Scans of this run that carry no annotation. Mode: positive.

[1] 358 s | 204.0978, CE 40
Ion m/z, INTENSITY
60.0809, 12
85.0283, 100
144.1015, 4
145.0494, 12

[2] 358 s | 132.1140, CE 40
Ion m/z, INTENSITY
86.0963, 100

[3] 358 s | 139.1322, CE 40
Ion m/z, INTENSITY
92.1101, 100

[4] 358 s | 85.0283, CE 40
Ion m/z, INTENSITY
57.0335, 8
85.0283, 100

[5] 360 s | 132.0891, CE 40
Ion m/z, INTENSITY
86.0963, 100

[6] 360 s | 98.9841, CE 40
Ion m/z, INTENSITY
82.0287, 4
98.9841, 100

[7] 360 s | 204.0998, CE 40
Ion m/z, INTENSITY
60.0809, 10
85.0283, 100
144.1015, 5
145.0493, 14

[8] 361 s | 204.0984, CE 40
Ion m/z, INTENSITY
60.0808, 11
85.0282, 100
144.1017, 3
145.0493, 13

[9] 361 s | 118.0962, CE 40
Ion m/z, INTENSITY
58.0652, 76
59.0730, 100

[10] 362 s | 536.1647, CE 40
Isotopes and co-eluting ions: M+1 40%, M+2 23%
Ion m/z, INTENSITY
73.0468, 28
91.0575, 18
149.0448, 19
167.0546, 33
281.0506, 12
283.0307, 15
299.0612, 100
344.9760, 18
415.0375, 13
503.1078, 15

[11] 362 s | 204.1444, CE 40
Ion m/z, INTENSITY
60.0808, 11
85.0283, 100
144.1018, 3
145.0493, 12

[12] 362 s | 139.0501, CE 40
Ion m/z, INTENSITY
92.1101, 100

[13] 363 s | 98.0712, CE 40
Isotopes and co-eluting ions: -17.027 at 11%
Ion m/z, INTENSITY
81.0444, 33
98.0710, 100

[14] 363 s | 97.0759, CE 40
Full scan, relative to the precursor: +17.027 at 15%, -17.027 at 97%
Ion m/z, INTENSITY
79.0541, 18
97.0757, 100

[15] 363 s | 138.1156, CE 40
Ion m/z, INTENSITY
91.1068, 100
92.1100, 17
138.1150, 3

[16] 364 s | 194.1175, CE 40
Ion m/z, INTENSITY
59.0491, 4
70.0649, 3
71.0729, 17
72.0806, 100
123.0108, 48
135.0443, 5
147.0802, 13
194.1173, 9

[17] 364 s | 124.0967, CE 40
Ion m/z, INTENSITY
83.0602, 100
107.0602, 23

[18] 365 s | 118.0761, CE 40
Ion m/z, INTENSITY
58.0652, 75
59.0730, 100

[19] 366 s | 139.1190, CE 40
Ion m/z, INTENSITY
69.0483, 3
92.1100, 100
111.0921, 4
121.0395, 5
139.1228, 33

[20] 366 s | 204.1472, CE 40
Ion m/z, INTENSITY
60.0808, 10
85.0282, 100
144.1017, 4
145.0495, 13

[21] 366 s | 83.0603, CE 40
Ion m/z, INTENSITY
55.0544, 34
83.0602, 100

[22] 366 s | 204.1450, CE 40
Ion m/z, INTENSITY
60.0808, 12
85.0283, 100
144.1017, 4
145.0493, 13

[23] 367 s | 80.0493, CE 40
Ion m/z, INTENSITY
53.0387, 1
80.0493, 100

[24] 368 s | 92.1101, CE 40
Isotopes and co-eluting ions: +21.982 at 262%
Ion m/z, INTENSITY
51.3481, 5
58.7343, 5
74.0866, 41
92.1101, 100

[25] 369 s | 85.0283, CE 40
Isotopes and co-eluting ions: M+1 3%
Ion m/z, INTENSITY
57.0336, 8
85.0283, 100

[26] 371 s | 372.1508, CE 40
Ion m/z, INTENSITY
73.0469, 11
86.9860, 4
91.0574, 16
137.0457, 100
232.2745, 6
238.0546, 4
269.9762, 6
283.2619, 4
286.0093, 11
356.0700, 13

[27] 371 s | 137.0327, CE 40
Ion m/z, INTENSITY
94.0398, 52
110.0347, 100
119.0351, 83

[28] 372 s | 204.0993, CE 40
Ion m/z, INTENSITY
60.0808, 10
85.0283, 100
144.1015, 4
145.0493, 12

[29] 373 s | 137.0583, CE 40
Ion m/z, INTENSITY
94.0398, 54
110.0347, 100
119.0351, 81

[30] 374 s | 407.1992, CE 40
Ion m/z, INTENSITY
96.9487, 7
106.8693, 7
137.0456, 100
229.2511, 23
274.9266, 7
304.2804, 9
304.3654, 7
309.8606, 7

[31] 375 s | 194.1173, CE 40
Ion m/z, INTENSITY
59.0493, 4
70.0649, 3
71.0728, 18
72.0806, 100
123.0107, 54
135.0436, 5
147.0804, 8
194.1174, 8

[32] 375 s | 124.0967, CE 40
Ion m/z, INTENSITY
60.0763, 11
83.0601, 100
107.0601, 28

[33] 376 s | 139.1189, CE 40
Ion m/z, INTENSITY
74.0865, 10
92.1101, 100
121.0397, 4
139.1226, 26

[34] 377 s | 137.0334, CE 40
Ion m/z, INTENSITY
82.0397, 10
94.0399, 52
110.0347, 100
119.0351, 79

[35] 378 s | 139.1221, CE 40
Ion m/z, INTENSITY
74.0866, 11
92.1101, 100
139.1229, 26

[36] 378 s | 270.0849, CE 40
Ion m/z, INTENSITY
137.0456, 100
138.0500, 85

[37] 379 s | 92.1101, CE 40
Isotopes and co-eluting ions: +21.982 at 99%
Ion m/z, INTENSITY
61.0644, 11
62.0723, 5
64.0542, 2
74.0865, 62
92.1101, 100

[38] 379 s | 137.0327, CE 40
Ion m/z, INTENSITY
94.0398, 48
110.0347, 100
119.0349, 85

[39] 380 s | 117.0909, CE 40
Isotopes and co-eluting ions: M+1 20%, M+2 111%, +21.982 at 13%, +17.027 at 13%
Ion m/z, INTENSITY
59.0493, 100
75.9349, 24

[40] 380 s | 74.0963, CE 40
Ion m/z, INTENSITY
56.0123, 2
56.0496, 3
57.0447, 3
68.8187, 1
74.0963, 100

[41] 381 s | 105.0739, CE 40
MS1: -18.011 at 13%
Ion m/z, INTENSITY
77.0380, 29
79.0540, 25
87.0634, 48
95.0489, 100

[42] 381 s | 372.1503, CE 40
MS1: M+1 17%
Ion m/z, INTENSITY
91.0568, 4
137.0456, 100
286.0103, 5
356.0686, 7

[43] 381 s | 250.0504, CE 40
Ion m/z, INTENSITY
85.0285, 4
160.9666, 39
162.0996, 4
207.0112, 2
250.0505, 100

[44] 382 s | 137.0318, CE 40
Ion m/z, INTENSITY
94.0398, 46
110.0347, 100
119.0351, 81

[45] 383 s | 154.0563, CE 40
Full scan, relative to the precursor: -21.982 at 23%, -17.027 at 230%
Ion m/z, INTENSITY
59.0331, 4
61.0723, 3
77.0094, 99
106.0076, 23
108.0806, 5
109.0644, 4
124.0184, 76
126.0907, 4
137.0454, 5
154.0563, 100

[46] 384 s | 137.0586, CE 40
Ion m/z, INTENSITY
94.0399, 49
110.0347, 100
119.0351, 95

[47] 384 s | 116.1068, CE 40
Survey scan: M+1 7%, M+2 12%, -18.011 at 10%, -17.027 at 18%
Ion m/z, INTENSITY
55.0544, 11
70.0651, 47
70.0732, 12
72.0807, 58
74.0962, 44
74.9274, 40
74.9374, 16
88.0755, 19
98.0962, 100
116.1067, 77

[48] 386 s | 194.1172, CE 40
Ion m/z, INTENSITY
59.0494, 5
71.0728, 17
72.0806, 100
123.0109, 46
135.0437, 6
147.0804, 7
176.9712, 4
194.1172, 8

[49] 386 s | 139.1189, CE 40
Ion m/z, INTENSITY
74.0866, 9
92.1100, 100
111.0918, 4
121.0397, 10
139.1228, 52

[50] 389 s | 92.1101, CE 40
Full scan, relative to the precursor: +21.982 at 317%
Ion m/z, INTENSITY
56.0122, 3
60.0279, 2
61.0644, 9
62.0722, 4
74.0865, 55
92.1101, 100

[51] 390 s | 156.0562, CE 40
Ion m/z, INTENSITY
60.0566, 76
63.0174, 38
77.0273, 6
78.0670, 7
91.0396, 10
107.0652, 28
109.0632, 100
138.0484, 69

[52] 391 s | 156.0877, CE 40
Ion m/z, INTENSITY
60.0566, 77
63.0174, 39
77.0273, 6
78.0669, 5
91.0396, 10
107.0654, 21
109.0632, 100
138.0484, 64

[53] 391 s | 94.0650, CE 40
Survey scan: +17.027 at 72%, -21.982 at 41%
Ion m/z, INTENSITY
57.7668, 1
65.5524, 1
84.9119, 1
94.0650, 100

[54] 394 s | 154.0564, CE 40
Ion m/z, INTENSITY
77.0095, 96
106.0077, 28
124.0184, 76
154.0563, 100

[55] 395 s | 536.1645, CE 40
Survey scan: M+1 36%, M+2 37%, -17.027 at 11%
Ion m/z, INTENSITY
73.0467, 41
91.0572, 27
149.0448, 23
167.0551, 37
225.0422, 14
266.9984, 16
281.0511, 19
299.0612, 100
344.9755, 26
415.0353, 16

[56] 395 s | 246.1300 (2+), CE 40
Ion m/z, INTENSITY
84.0444, 48
85.0647, 69
102.0913, 59
106.0861, 35
146.1174, 81
164.5697, 40
166.0977, 71
177.0324, 100
196.0860, 87
222.0907, 35

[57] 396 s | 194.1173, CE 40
Ion m/z, INTENSITY
59.0492, 4
70.0652, 4
71.0728, 19
72.0807, 100
123.0109, 44
135.0438, 6
147.0801, 4
176.9706, 3
194.1176, 8

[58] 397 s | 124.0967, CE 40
Ion m/z, INTENSITY
60.0747, 9
83.0603, 100
107.0603, 26

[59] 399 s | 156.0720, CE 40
Ion m/z, INTENSITY
60.0566, 79
63.0174, 37
77.0272, 5
78.0671, 7
89.0549, 5
91.0397, 11
107.0654, 21
109.0632, 100
138.0485, 61
156.0718, 16

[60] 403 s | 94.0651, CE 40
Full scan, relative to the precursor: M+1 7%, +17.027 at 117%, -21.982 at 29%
Ion m/z, INTENSITY
57.6194, 1
62.3151, 2
86.9501, 1
94.0650, 100

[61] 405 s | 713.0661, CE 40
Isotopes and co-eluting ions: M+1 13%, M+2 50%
Ion m/z, INTENSITY
51.9796, 95
125.8802, 100
149.1372, 86
159.0894, 90
451.2658, 98
535.0322, 92

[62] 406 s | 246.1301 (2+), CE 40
Ion m/z, INTENSITY
57.0699, 25
84.0443, 41
85.0646, 25
113.0561, 28
130.0499, 28
164.5700, 41
177.0327, 100
196.0858, 83
222.0907, 25
246.1306, 24

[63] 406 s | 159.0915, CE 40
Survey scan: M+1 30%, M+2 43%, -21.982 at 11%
Ion m/z, INTENSITY
72.0807, 5
102.0912, 3
115.0541, 7
117.0567, 6
117.9594, 6
130.0651, 16
131.0835, 3
132.0806, 67
142.0653, 13
159.0915, 100

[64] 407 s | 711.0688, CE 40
Ion m/z, INTENSITY
68.0427, 98
80.9206, 98
81.5284, 90
92.7967, 98
158.2598, 100
637.4747, 96

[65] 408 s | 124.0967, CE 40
Ion m/z, INTENSITY
60.0753, 10
83.0602, 100
107.0602, 20

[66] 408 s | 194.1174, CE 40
Ion m/z, INTENSITY
59.0492, 4
70.0652, 3
71.0728, 17
72.0806, 100
123.0108, 46
135.0437, 6
147.0807, 5
176.9710, 4
194.1173, 7

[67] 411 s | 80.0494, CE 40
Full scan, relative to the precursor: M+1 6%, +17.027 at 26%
Ion m/z, INTENSITY
80.0249, 2
80.0493, 100

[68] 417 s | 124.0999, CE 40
Ion m/z, INTENSITY
60.0756, 10
77.0910, 71
83.0602, 100
107.0603, 27

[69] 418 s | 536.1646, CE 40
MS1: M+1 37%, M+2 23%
Ion m/z, INTENSITY
73.0467, 37
91.0575, 21
149.0455, 25
167.0553, 40
225.0428, 13
239.0958, 13
283.0305, 14
299.0615, 100
344.9766, 20
415.0381, 28

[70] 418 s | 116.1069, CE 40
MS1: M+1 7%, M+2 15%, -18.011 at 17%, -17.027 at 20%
Ion m/z, INTENSITY
55.0542, 5
70.0651, 42
71.0853, 8
72.0807, 57
74.0962, 45
74.9275, 15
81.0698, 12
88.0757, 15
98.0963, 100
116.1066, 81

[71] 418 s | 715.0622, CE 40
Ion m/z, INTENSITY
88.0632, 88
107.0862, 39
159.0764, 82
177.0436, 48
212.1809, 37
231.0514, 100
285.0457, 52
287.0427, 67
338.0530, 57
340.0457, 73

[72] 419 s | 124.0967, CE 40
Ion m/z, INTENSITY
59.0677, 9
77.0911, 100
83.0602, 46
107.0602, 10

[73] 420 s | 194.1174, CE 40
Ion m/z, INTENSITY
59.0493, 3
70.0651, 3
71.0729, 18
72.0807, 100
123.0109, 46
135.0437, 7
147.0805, 6
158.9607, 3
176.9715, 6
194.1173, 9

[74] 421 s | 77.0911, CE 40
Ion m/z, INTENSITY
57.0521, 4
59.0677, 100
61.0645, 17
77.0911, 86

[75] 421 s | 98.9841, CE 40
Ion m/z, INTENSITY
55.0179, 4
55.0545, 3
71.0490, 6
79.0538, 3
81.0702, 3
82.0286, 6
83.0506, 3
98.9840, 100

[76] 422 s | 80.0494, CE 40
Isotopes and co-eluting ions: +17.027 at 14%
Ion m/z, INTENSITY
66.1645, 1
80.0493, 100

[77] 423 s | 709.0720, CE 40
Ion m/z, INTENSITY
52.0385, 64
66.0370, 74
72.0808, 70
88.0636, 76
177.0441, 85
179.0418, 78
199.9605, 72
283.0481, 96
338.0493, 100
463.9192, 67

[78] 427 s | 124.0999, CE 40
Ion m/z, INTENSITY
59.0677, 13
77.0910, 100

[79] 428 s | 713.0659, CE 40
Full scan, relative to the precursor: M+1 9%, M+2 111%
Ion m/z, INTENSITY
86.9763, 46
90.1168, 48
177.0429, 61
338.0501, 100
692.6950, 64

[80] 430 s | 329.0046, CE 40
Ion m/z, INTENSITY
98.0181, 3
98.9840, 100
174.9916, 14
176.9898, 6
212.0952, 6
271.0769, 3
297.8784, 3

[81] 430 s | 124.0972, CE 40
Ion m/z, INTENSITY
59.0677, 11
77.0911, 100

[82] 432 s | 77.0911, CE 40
Ion m/z, INTENSITY
59.0677, 100
61.0645, 16
77.0911, 84

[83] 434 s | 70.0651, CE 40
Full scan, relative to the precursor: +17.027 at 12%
Ion m/z, INTENSITY
68.0495, 2
70.0651, 100

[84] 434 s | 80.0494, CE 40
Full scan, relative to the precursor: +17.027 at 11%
Ion m/z, INTENSITY
70.6970, 1
80.0493, 100

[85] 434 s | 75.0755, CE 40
Ion m/z, INTENSITY
73.0597, 1
75.0755, 100

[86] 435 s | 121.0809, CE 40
Ion m/z, INTENSITY
74.0721, 100
74.0783, 28
75.0755, 18
93.0697, 3
105.0697, 3
121.0800, 29

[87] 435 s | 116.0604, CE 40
Ion m/z, INTENSITY
70.0650, 100

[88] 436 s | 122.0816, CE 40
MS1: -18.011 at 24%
Ion m/z, INTENSITY
75.0754, 100
122.0842, 34

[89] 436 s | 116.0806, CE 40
Ion m/z, INTENSITY
70.0650, 100

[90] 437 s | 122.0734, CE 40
Ion m/z, INTENSITY
75.0755, 100

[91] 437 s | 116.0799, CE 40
Ion m/z, INTENSITY
70.0651, 100

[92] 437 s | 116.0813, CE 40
Ion m/z, INTENSITY
70.0651, 100

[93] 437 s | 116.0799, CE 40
Ion m/z, INTENSITY
70.0651, 100

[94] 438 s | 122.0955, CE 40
Ion m/z, INTENSITY
75.0755, 100

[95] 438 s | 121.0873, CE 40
Ion m/z, INTENSITY
74.0718, 100
74.0780, 30
75.0755, 21

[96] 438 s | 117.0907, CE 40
Ion m/z, INTENSITY
70.0651, 26
71.0684, 100

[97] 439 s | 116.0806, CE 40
Ion m/z, INTENSITY
70.0651, 100

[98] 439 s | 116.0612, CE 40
Ion m/z, INTENSITY
70.0651, 100

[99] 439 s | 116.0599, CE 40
Ion m/z, INTENSITY
70.0651, 100

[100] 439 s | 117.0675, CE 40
Ion m/z, INTENSITY
70.0650, 27
71.0684, 100

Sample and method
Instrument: Thermo Q Exactive HF-X Orbitrap
Study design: Untargeted metabolomics of mouse cortex and hippocampus compares normal daily sleep, rebound sleep after gentle sleep deprivation, and sickness sleep after LPS injection. All samples were collected at the same time of day to remove circadian effects.
Run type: pooled QC
Method: data-dependent MS/MS, positive mode
This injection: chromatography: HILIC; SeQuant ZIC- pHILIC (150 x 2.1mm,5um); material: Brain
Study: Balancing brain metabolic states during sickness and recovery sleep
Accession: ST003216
